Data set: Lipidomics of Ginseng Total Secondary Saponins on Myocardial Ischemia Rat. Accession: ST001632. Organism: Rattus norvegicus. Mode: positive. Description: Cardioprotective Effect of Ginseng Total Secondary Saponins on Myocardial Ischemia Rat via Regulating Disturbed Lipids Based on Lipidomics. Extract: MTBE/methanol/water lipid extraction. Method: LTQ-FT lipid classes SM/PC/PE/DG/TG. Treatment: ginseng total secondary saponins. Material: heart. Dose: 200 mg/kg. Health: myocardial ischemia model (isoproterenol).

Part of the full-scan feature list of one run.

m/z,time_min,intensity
816.583,6.96,3.8e3
809.621,7.01,6.6e3
619.263,7.04,2.1e3
416.337,7.06,8.1e3
927.661,7.12,8.3e3
592.264,7.12,7.9e3
522.259,7.14,6.1e3
792.595,7.15,1.0e4
452.277,7.15,7.1e3
454.352,7.20,8.5e3
619.284,7.20,7.7e3
605.285,7.22,4.2e3
696.537,7.23,5.3e3
574.314,7.30,8.3e3
531.269,7.31,1.1e4
522.369,8.14,9.7e3
523.347,8.29,8.6e3
728.168,8.63,1.1e4
411.287,8.69,7.0e3
702.496,8.72,6.9e3
714.252,8.75,5.5e3
530.345,8.93,8.1e3
748.266,8.94,8.8e3
809.622,8.94,5.3e3
728.168,8.96,8.3e3
524.316,9.11,8.8e3
793.598,9.23,7.6e3
680.514,9.31,9.9e3
485.263,9.36,1.0e4
480.309,9.36,5.3e3
791.333,9.55,5.8e3
512.431,9.61,8.4e3
426.218,9.70,4.5e3
536.248,9.70,3.7e3
927.661,9.75,6.0e3
696.537,9.75,5.7e3
524.371,9.89,4.9e3
456.404,9.91,5.3e3
603.269,9.91,3.7e3
487.279,9.97,4.8e3
441.131,9.99,9.5e3
815.337,10.01,7.9e3
465.297,10.02,4.8e3
468.405,10.09,6.4e3
510.355,10.10,1.0e4
514.446,10.24,4.7e3
816.583,10.24,3.3e3
413.266,10.39,5.8e3
524.371,10.40,5.9e3
645.211,10.42,8.4e3
793.598,10.42,7.8e3
603.269,10.55,6.1e3
420.259,10.55,5.4e3
535.351,10.55,4.9e3
404.236,10.56,1.1e4
403.225,10.56,3.0e3
722.413,10.58,1.1e4
490.426,10.58,1.0e4
696.537,10.58,5.0e3
484.436,10.66,6.7e3
554.176,10.68,9.9e3
426.218,10.71,6.4e3
927.660,10.72,9.5e3
454.293,10.72,5.5e3
907.509,10.75,7.5e3
696.537,10.75,7.3e3
793.599,10.77,6.4e3
545.402,10.80,1.0e4
463.318,10.85,7.1e3
815.491,10.95,8.1e3
863.483,11.06,1.0e4
927.661,11.24,1.0e4
865.439,11.34,6.5e3
432.749,11.38,1.0e4
792.552,13.93,9.0e3
835.589,14.18,8.9e3
646.649,14.22,8.1e3
686.642,14.27,6.9e3
441.189,14.32,5.7e3
928.663,14.33,9.5e3
680.480,14.33,4.3e3
810.625,14.35,8.2e3
815.700,14.35,6.5e3
803.541,14.39,4.7e3
794.601,14.43,7.3e3
916.686,14.44,8.2e3
604.602,14.44,7.6e3
932.730,14.66,9.9e3
810.624,14.70,9.5e3
896.706,14.90,1.0e4
922.745,15.07,7.6e3
897.734,15.09,9.6e3
909.730,16.17,9.3e3
810.600,16.18,7.6e3
425.214,16.20,7.1e3
874.785,16.60,1.0e4
834.790,16.67,9.7e3
718.537,16.67,7.4e3
895.773,16.70,7.9e3
865.759,16.70,7.2e3
869.756,16.72,6.6e3
911.747,16.75,9.4e3
885.729,16.78,8.7e3
429.240,16.78,6.3e3
816.583,16.81,7.2e3
810.600,16.88,6.9e3
590.236,16.91,5.8e3
810.626,17.03,1.1e4
878.755,17.11,8.6e3
906.683,17.19,8.5e3
876.801,17.26,8.2e3
888.837,17.33,9.3e3
590.237,17.33,6.0e3
919.852,17.42,9.5e3
718.537,17.47,6.5e3
810.599,17.49,7.2e3
1057.295,17.49,5.9e3
902.817,17.50,4.5e3
413.266,17.53,9.5e3
877.805,17.53,6.7e3
803.542,17.53,6.5e3
874.786,17.53,5.4e3
782.569,17.53,3.6e3
681.517,17.55,7.9e3
914.854,17.55,5.8e3
794.601,17.58,5.8e3
911.804,17.82,1.1e4
927.777,17.82,1.0e4
901.761,17.83,7.8e3
794.601,17.83,6.2e3
928.665,17.83,5.1e3
786.600,17.95,4.2e3
864.837,18.09,5.3e3
816.584,18.15,3.6e3
946.878,18.20,4.5e3
681.518,18.23,6.2e3
590.237,18.23,5.2e3
894.848,18.23,5.0e3
864.838,18.23,3.0e3
803.543,18.25,8.5e3
810.599,18.25,5.5e3
905.679,18.34,5.5e3
786.599,18.36,4.6e3
794.602,18.47,7.8e3
810.599,18.47,5.7e3
717.467,18.49,3.8e3
696.537,18.53,1.0e4
810.625,18.53,7.0e3
815.507,18.68,2.3e3
816.584,18.73,4.0e3
590.237,18.79,7.1e3
815.490,19.16,4.4e3
681.518,19.21,4.9e3
815.492,19.24,2.6e3
810.601,19.25,3.7e3
590.237,19.33,7.5e3
962.910,19.35,8.0e3
810.625,19.41,8.5e3
988.925,19.41,6.0e3
815.491,19.41,4.8e3
794.601,19.53,5.7e3
718.537,19.54,4.6e3
927.659,19.65,5.3e3
816.585,19.65,3.8e3
681.519,19.82,4.6e3
804.545,19.91,4.2e3
718.537,19.98,4.3e3
794.602,20.03,4.8e3
927.663,20.04,3.4e3
426.218,20.07,3.6e3
905.679,20.09,3.9e3
717.466,20.15,4.4e3
804.546,20.19,4.8e3
815.490,20.35,6.9e3
590.237,20.49,9.8e3
426.218,20.60,4.0e3
927.661,20.60,2.8e3
794.601,20.72,4.7e3
815.491,20.96,5.6e3
794.602,20.99,4.5e3
447.345,21.07,4.0e3
426.218,21.15,3.6e3
454.293,21.19,4.9e3
403.232,21.49,9.8e3
804.547,21.52,6.6e3
815.490,21.54,4.0e3
794.601,21.69,4.3e3
827.438,21.74,3.0e3
815.490,21.83,4.3e3
426.218,21.95,5.7e3
804.544,21.96,4.2e3
454.293,22.01,4.2e3
927.661,22.08,3.5e3
794.601,22.35,4.8e3
905.680,22.39,4.1e3
815.490,22.43,4.1e3
426.218,22.43,3.2e3
804.545,22.47,5.3e3
590.237,22.50,7.9e3
810.625,22.58,7.4e3
681.518,22.58,5.1e3
454.292,22.65,3.5e3
426.218,22.69,4.6e3
815.491,22.74,4.3e3
679.489,22.82,2.4e3
804.545,22.99,4.6e3
442.191,23.00,2.3e3
454.292,23.05,3.8e3
927.663,23.07,2.8e3
430.244,23.15,3.9e3
426.218,23.30,4.8e3
454.293,23.33,3.7e3
681.518,23.33,3.6e3
794.602,23.48,4.3e3
403.232,23.49,1.0e4
430.243,23.53,4.9e3
442.192,23.62,3.4e3
794.601,23.77,4.3e3
